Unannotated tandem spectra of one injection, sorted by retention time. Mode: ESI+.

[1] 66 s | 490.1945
strong (>30%): 230.0792
medium (5-30%): 181.0973 261.1234 229.1009 283.1063 231.0836
weak (<5%): 136.0760 228.1344 211.1077

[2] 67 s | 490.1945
strong (>30%): 230.0790 181.0973 229.1008
medium (5-30%): 261.1237 231.0811 283.1054 262.1269
weak (<5%): 211.1079 136.0749

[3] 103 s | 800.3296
strong (>30%): 280.0962
medium (5-30%): 540.2122 540.7123 410.1533 541.2103 345.0747 281.0984 410.6547
weak (<5%): 283.1034 363.0872

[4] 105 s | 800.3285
strong (>30%): 280.0967
medium (5-30%): 540.2127 540.7144 410.1544 281.0983 345.0770 541.2141 283.1052
weak (<5%): 410.6582 261.1238

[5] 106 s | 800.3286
strong (>30%): 280.0968
medium (5-30%): 540.2136 540.7152 410.1544 345.0762 281.0999 541.2173
weak (<5%): 410.6573 283.1056 363.0875

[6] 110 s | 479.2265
strong (>30%): 283.1053
medium (5-30%): 284.1079 299.0908 281.0823 84.9595 317.1020

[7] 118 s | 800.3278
strong (>30%): 280.0968
medium (5-30%): 540.2115 540.7138 410.1536 281.0991
weak (<5%): 541.2144 410.6569 261.1229

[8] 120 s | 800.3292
strong (>30%): 280.0974
medium (5-30%): 540.2128 540.7142 410.1554 281.0998 541.2159
weak (<5%): 410.6563 283.1057 282.0937 261.1226

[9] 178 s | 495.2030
strong (>30%): 267.1099 251.0826
medium (5-30%): 268.1137
weak (<5%): 252.0835

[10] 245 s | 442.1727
strong (>30%): 198.0532 267.1117
medium (5-30%): 199.0566 268.1138 233.1267 245.1299 211.1438 199.1322 183.1126
weak (<5%): 130.0655

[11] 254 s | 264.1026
strong (>30%): 264.1051
medium (5-30%): 219.0912 167.0814 215.0860 111.0547 262.0976 160.0510 220.0957
weak (<5%): 245.1279

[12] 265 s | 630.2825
strong (>30%): 264.1015 386.1610
medium (5-30%): 386.6641 265.1042 347.1049
weak (<5%): 245.1262 387.1651 389.1704 508.2219

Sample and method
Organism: Burkholderia
Acquired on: impact
Run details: medium: LB
Study: Burkholderia trimethoprim LB
